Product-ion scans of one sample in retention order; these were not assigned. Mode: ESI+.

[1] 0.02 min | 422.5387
{131.0014, 100}
{149.0116, 29}
{413.9747, 13}
{373.9662, 10}
{167.0199, 9}
{112.9902, 9}

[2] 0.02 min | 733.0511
{644.0124, 100}
{622.0311, 65}
{131.0012, 33}
{377.0167, 30}
{149.0103, 18}
{602.0244, 14}
{115.0353, 12}
{645.0126, 11}
{623.0363, 11}
{397.0265, 4}
{386.0278, 3}

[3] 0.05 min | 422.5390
{131.0010, 100}
{149.0099, 33}
{112.9919, 12}
{393.9695, 12}
{309.9532, 9}

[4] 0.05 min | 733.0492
{644.0093, 100}
{622.0295, 93}
{377.0179, 50}
{131.0008, 40}
{149.0117, 22}
{623.0274, 14}
{115.0377, 14}
{602.0214, 11}
{645.0124, 10}
{641.0046, 6}
{397.0302, 5}
{386.0255, 4}

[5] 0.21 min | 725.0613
{622.0288, 100}
{102.0913, 36}
{207.0715, 32}
{623.0331, 14}
{208.0702, 5}
{209.0686, 5}
{203.1746, 4}
{133.0334, 3}
{701.9647, 2}
{103.0937, 2}
{540.0068, 2}
{177.0604, 2}

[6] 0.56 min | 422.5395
{131.0022, 100}
{149.0121, 61}
{376.5146, 26}
{112.9918, 25}
{297.4886, 23}
{288.4828, 15}

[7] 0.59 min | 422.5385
{131.0023, 100}
{149.0118, 75}
{288.4795, 21}
{300.4806, 16}
{297.4854, 15}
{376.5128, 15}
{328.4916, 15}

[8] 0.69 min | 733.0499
{622.0275, 100}
{644.0112, 98}
{377.0161, 47}
{131.0015, 33}
{115.0365, 13}
{149.0118, 13}
{623.0325, 12}
{397.0312, 12}
{602.0109, 10}
{167.0238, 9}
{645.0138, 7}

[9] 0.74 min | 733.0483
{644.0139, 100}
{622.0302, 92}
{131.0019, 72}
{377.0172, 38}
{623.0356, 26}
{645.0172, 23}
{149.0128, 19}
{602.0207, 15}
{115.0371, 9}
{153.0055, 7}
{641.0114, 7}

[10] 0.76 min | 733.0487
{644.0107, 100}
{622.0299, 87}
{131.0005, 42}
{377.0168, 28}
{149.0134, 21}
{645.0052, 14}
{602.0178, 13}
{115.0344, 12}
{623.0349, 11}
{622.0976, 7}

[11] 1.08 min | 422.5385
{131.0002, 100}
{149.0110, 32}
{393.9673, 15}
{112.9890, 13}
{413.9712, 11}
{291.9493, 11}

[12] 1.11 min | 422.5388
{131.0017, 100}
{149.0114, 22}
{112.9886, 22}
{167.0222, 9}
{393.9698, 9}
{353.9584, 8}

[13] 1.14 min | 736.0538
{644.0084, 100}
{622.0296, 90}
{377.0152, 39}
{131.0014, 34}
{149.0113, 22}
{645.0097, 14}
{623.0312, 13}
{115.0371, 11}
{602.0278, 9}
{167.0247, 5}
{397.0320, 4}
{677.9906, 3}

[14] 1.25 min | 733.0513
{644.0109, 100}
{622.0289, 96}
{131.0027, 41}
{377.0165, 30}
{149.0123, 26}
{623.0379, 14}
{602.0268, 13}
{645.0156, 10}
{379.0124, 4}

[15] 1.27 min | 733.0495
{622.0297, 100}
{131.0012, 71}
{644.0079, 71}
{377.0171, 46}
{149.0105, 40}
{623.0312, 18}
{645.0138, 16}
{115.0364, 14}
{602.0222, 13}
{641.0047, 8}
{540.0035, 6}

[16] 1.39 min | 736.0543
{644.0098, 100}
{622.0281, 72}
{377.0174, 28}
{131.0006, 25}
{149.0113, 16}
{115.0351, 13}
{623.0327, 13}
{645.0113, 9}
{602.0193, 8}
{646.0210, 5}
{167.0233, 3}

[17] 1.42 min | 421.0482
{131.0013, 100}
{149.0110, 51}
{331.9529, 32}
{393.9711, 26}
{167.0190, 17}
{236.0264, 16}

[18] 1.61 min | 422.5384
{131.0027, 100}
{149.0111, 58}
{393.9670, 14}
{333.9475, 13}
{223.0435, 12}
{98.9790, 12}
{167.0224, 10}
{415.9661, 10}
{290.9280, 10}

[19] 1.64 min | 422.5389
{131.0007, 100}
{149.0129, 53}
{112.9893, 12}
{393.9670, 12}
{351.9597, 12}

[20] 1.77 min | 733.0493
{644.0108, 100}
{622.0266, 94}
{377.0181, 31}
{131.0008, 26}
{623.0278, 12}
{149.0098, 11}
{602.0186, 10}
{645.0181, 9}
{115.0373, 9}
{679.9811, 5}
{167.0215, 4}
{640.9998, 4}

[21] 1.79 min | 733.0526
{622.0281, 100}
{644.0099, 91}
{377.0166, 53}
{131.0005, 41}
{149.0116, 30}
{645.0098, 17}
{602.0264, 17}
{623.0327, 16}
{115.0358, 14}
{397.0262, 7}
{167.0201, 5}
{386.0187, 5}
{640.9798, 5}

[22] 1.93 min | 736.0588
{644.0107, 100}
{622.0299, 77}
{131.0017, 36}
{377.0166, 27}
{149.0117, 24}
{645.0135, 15}
{602.0179, 14}
{115.0357, 9}
{623.0325, 9}
{112.9906, 5}
{167.0219, 5}
{640.9987, 4}
{646.0221, 4}
{582.0240, 3}
{386.0230, 3}

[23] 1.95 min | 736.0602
{644.0097, 100}
{622.0295, 96}
{131.0014, 46}
{377.0171, 30}
{149.0115, 25}
{645.0166, 16}
{602.0284, 12}
{623.0286, 11}
{115.0369, 11}
{397.0295, 4}
{167.0180, 4}
{100.9912, 3}

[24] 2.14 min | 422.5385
{131.0010, 100}
{149.0109, 35}
{112.9905, 13}
{331.9519, 11}
{393.9671, 10}
{415.9815, 9}

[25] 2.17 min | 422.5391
{131.0003, 100}
{149.0134, 74}
{98.9757, 22}
{331.9521, 17}
{112.9921, 16}

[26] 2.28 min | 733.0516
{622.0281, 100}
{644.0131, 91}
{131.0005, 54}
{377.0146, 39}
{149.0129, 29}
{602.0248, 13}
{623.0298, 11}
{115.0369, 10}
{645.0132, 7}
{167.0223, 5}
{386.0215, 5}
{659.9756, 5}

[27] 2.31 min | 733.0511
{644.0115, 100}
{622.0291, 95}
{377.0161, 50}
{131.0008, 46}
{149.0116, 18}
{115.0375, 18}
{623.0334, 16}
{645.0160, 11}
{602.0209, 9}
{167.0192, 4}
{641.0037, 4}

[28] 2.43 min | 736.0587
{644.0121, 100}
{622.0292, 82}
{131.0019, 44}
{377.0173, 32}
{149.0119, 17}
{623.0303, 16}
{645.0138, 15}
{115.0365, 14}
{602.0242, 11}
{640.9996, 6}
{112.9918, 4}
{397.0312, 3}
{624.0439, 3}

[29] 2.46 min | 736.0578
{644.0105, 100}
{622.0291, 71}
{131.0012, 39}
{377.0178, 19}
{149.0098, 18}
{645.0135, 16}
{115.0371, 10}
{623.0281, 9}
{602.0123, 7}
{132.0032, 4}
{646.0057, 4}
{112.9910, 3}
{641.0023, 3}

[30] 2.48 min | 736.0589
{622.0297, 100}
{644.0111, 99}
{131.0006, 39}
{377.0160, 37}
{149.0121, 18}
{645.0198, 18}
{602.0212, 17}
{115.0353, 13}
{623.0315, 13}
{641.0069, 5}
{397.0274, 4}
{697.9945, 4}

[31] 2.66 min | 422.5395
{131.0017, 100}
{149.0118, 50}
{112.9901, 20}
{415.9721, 14}
{167.0209, 12}

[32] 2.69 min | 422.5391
{131.0019, 100}
{149.0108, 57}
{167.0224, 25}
{112.9906, 22}
{351.9586, 18}
{415.9711, 14}
{328.9888, 12}

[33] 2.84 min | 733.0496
{622.0297, 100}
{644.0098, 92}
{377.0181, 44}
{131.0015, 38}
{149.0105, 21}
{115.0363, 20}
{645.0169, 12}
{623.0346, 9}
{641.0007, 6}
{602.0067, 6}
{386.0224, 5}

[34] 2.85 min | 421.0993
{131.0004, 100}
{149.0112, 57}
{347.0656, 21}
{329.0496, 18}
{112.9891, 18}
{98.9758, 16}
{311.9525, 15}

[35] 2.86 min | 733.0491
{622.0302, 100}
{644.0114, 92}
{131.0007, 51}
{377.0172, 48}
{149.0126, 23}
{623.0264, 12}
{602.0201, 12}
{115.0378, 9}
{641.0057, 8}
{645.0110, 8}
{167.0224, 6}

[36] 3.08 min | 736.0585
{622.0289, 100}
{644.0076, 97}
{131.0015, 60}
{377.0162, 39}
{149.0120, 32}
{645.0170, 21}
{623.0327, 20}
{602.0237, 14}
{115.0370, 14}

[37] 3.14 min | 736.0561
{644.0090, 100}
{622.0291, 97}
{377.0150, 33}
{131.0020, 32}
{623.0312, 19}
{149.0115, 18}
{645.0159, 17}
{115.0355, 7}
{602.0272, 7}
{386.0238, 6}
{646.0247, 6}
{167.0207, 5}
{397.0254, 4}

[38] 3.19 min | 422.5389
{131.0015, 100}
{149.0117, 84}
{112.9908, 22}
{82.9809, 12}
{393.9734, 10}
{415.9762, 10}

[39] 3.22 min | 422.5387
{131.0010, 100}
{149.0131, 42}
{112.9909, 21}
{98.9764, 11}
{393.9760, 11}
{82.9801, 8}
{289.9383, 7}

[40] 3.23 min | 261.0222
{131.0006, 100}
{149.0123, 76}
{167.0203, 11}
{132.0031, 11}
{112.9887, 10}
{166.9796, 9}
{100.9928, 8}
{168.9730, 6}
{186.9854, 6}
{134.9950, 5}
{116.9872, 5}
{98.9766, 4}

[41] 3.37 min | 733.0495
{622.0323, 100}
{644.0073, 81}
{131.0013, 41}
{377.0182, 34}
{149.0137, 19}
{623.0352, 17}
{602.0196, 10}
{645.0106, 9}
{115.0368, 9}
{397.0330, 7}

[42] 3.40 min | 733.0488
{622.0283, 100}
{644.0095, 55}
{131.0017, 46}
{377.0166, 37}
{149.0108, 26}
{602.0212, 11}
{623.0320, 10}
{115.0369, 9}
{423.0442, 7}
{645.0109, 6}
{98.9753, 5}
{397.0226, 5}
{539.9927, 5}

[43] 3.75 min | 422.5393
{131.0014, 100}
{149.0127, 36}
{112.9899, 10}
{415.9718, 7}
{98.9778, 6}

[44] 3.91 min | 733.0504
{622.0297, 100}
{644.0122, 60}
{131.0006, 39}
{377.0188, 35}
{149.0113, 27}
{623.0317, 20}
{115.0364, 12}
{602.0236, 11}
{624.0419, 5}
{645.0124, 5}
{167.0211, 5}
{641.0052, 5}

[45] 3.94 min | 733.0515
{622.0311, 100}
{644.0116, 81}
{131.0013, 56}
{377.0176, 51}
{149.0098, 30}
{623.0352, 20}
{602.0200, 17}
{645.0172, 11}
{641.0039, 10}
{151.0080, 9}
{115.0376, 8}
{167.0255, 7}

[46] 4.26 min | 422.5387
{131.0009, 100}
{149.0125, 41}
{112.9906, 15}
{393.9737, 14}
{167.0244, 9}
{331.9537, 6}

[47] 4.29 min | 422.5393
{131.0017, 100}
{149.0119, 76}
{393.9676, 14}
{100.9920, 11}
{112.9904, 9}
{98.9755, 8}
{298.9980, 7}
{116.9846, 7}

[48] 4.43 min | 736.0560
{644.0113, 100}
{622.0294, 95}
{131.0011, 36}
{377.0171, 36}
{149.0125, 34}
{645.0186, 22}
{115.0367, 18}
{602.0192, 17}
{623.0272, 17}
{167.0207, 7}
{624.0363, 6}
{223.0506, 4}

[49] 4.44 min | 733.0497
{622.0269, 100}
{644.0082, 77}
{377.0154, 54}
{131.0008, 54}
{149.0116, 23}
{623.0280, 21}
{645.0209, 9}
{602.0220, 9}
{397.0280, 8}
{167.0237, 6}
{115.0345, 6}
{641.0103, 5}
{698.0054, 4}
{624.0231, 4}

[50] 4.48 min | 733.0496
{644.0114, 100}
{622.0318, 90}
{131.0009, 50}
{377.0150, 44}
{149.0130, 19}
{602.0238, 18}
{645.0142, 16}
{623.0325, 12}
{386.0246, 9}
{641.0002, 8}
{115.0402, 7}
{397.0265, 7}

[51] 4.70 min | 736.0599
{644.0100, 100}
{622.0302, 76}
{131.0015, 33}
{377.0169, 32}
{149.0105, 18}
{623.0326, 17}
{645.0137, 13}
{602.0292, 9}
{115.0368, 8}
{641.0063, 5}
{151.0067, 5}
{540.0114, 4}

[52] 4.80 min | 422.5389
{131.0009, 100}
{149.0103, 32}
{112.9922, 17}
{98.9740, 12}
{331.9626, 10}
{134.9930, 9}
{393.9558, 8}
{413.9691, 7}
{289.9478, 6}
{415.9712, 6}

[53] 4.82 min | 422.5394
{131.0017, 100}
{149.0127, 30}
{112.9903, 22}
{393.9694, 10}
{351.9606, 9}
{329.9622, 7}
{100.9901, 7}
{132.0082, 7}
{331.9592, 7}
{167.0229, 7}
{311.9484, 6}
{413.9789, 6}
{223.0492, 6}

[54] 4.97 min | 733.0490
{644.0095, 100}
{622.0287, 93}
{377.0133, 59}
{131.0030, 31}
{149.0122, 18}
{115.0364, 16}
{602.0211, 13}
{645.0141, 13}
{623.0351, 13}
{167.0226, 12}
{641.0030, 6}
{151.0070, 6}
{397.0313, 6}

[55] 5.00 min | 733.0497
{622.0275, 100}
{644.0103, 61}
{377.0152, 57}
{131.0004, 34}
{149.0109, 26}
{623.0314, 19}
{602.0266, 14}
{115.0366, 10}
{397.0311, 9}
{640.9915, 5}

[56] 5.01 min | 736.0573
{622.0300, 100}
{644.0114, 81}
{131.0018, 49}
{377.0183, 36}
{149.0167, 19}
{602.0226, 15}
{623.0300, 13}
{645.0133, 12}
{112.9916, 5}

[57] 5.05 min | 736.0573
{622.0280, 100}
{644.0089, 72}
{131.0017, 49}
{377.0172, 33}
{149.0130, 16}
{602.0138, 16}
{115.0374, 13}
{645.0065, 12}
{623.0281, 12}
{167.0213, 6}

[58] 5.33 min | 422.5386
{131.0018, 100}
{149.0122, 57}
{112.9927, 18}
{393.9698, 12}
{413.9753, 10}
{331.9515, 8}
{98.9785, 7}
{167.0199, 7}
{132.0043, 6}
{247.9371, 5}
{269.9340, 5}
{298.9913, 5}

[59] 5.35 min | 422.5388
{131.0009, 100}
{149.0117, 43}
{167.0235, 15}
{112.9897, 14}
{331.9491, 8}
{98.9777, 7}
{100.9911, 7}
{373.9629, 7}
{393.9710, 7}
{86.9762, 7}
{351.9551, 6}

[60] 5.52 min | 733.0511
{622.0286, 100}
{644.0118, 87}
{131.0003, 50}
{377.0185, 49}
{149.0109, 15}
{602.0219, 13}
{623.0340, 11}
{112.9945, 10}
{167.0249, 8}
{624.0344, 7}
{115.0313, 7}
{645.0042, 7}

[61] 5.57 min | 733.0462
{644.0097, 100}
{622.0271, 73}
{377.0135, 45}
{131.0026, 43}
{149.0126, 23}
{623.0397, 12}
{602.0103, 11}
{645.0140, 8}
{151.0043, 6}
{397.0295, 6}

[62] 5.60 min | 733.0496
{622.0281, 100}
{644.0132, 95}
{377.0172, 56}
{131.0013, 48}
{149.0132, 28}
{623.0306, 20}
{602.0191, 14}
{115.0362, 7}

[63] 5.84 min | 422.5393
{131.0018, 100}
{149.0106, 40}
{112.9901, 22}
{393.9685, 12}
{82.9804, 10}
{58.9633, 9}
{331.9543, 9}
{415.9729, 9}
{167.0210, 8}
{288.9245, 8}
{151.0048, 7}

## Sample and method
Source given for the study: food metagenome
Mass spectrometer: maXis
Method: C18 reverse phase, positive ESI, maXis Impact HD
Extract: ethanol-water
Material: food
Project: GFOP - Food - Plate1-26;28
MassIVE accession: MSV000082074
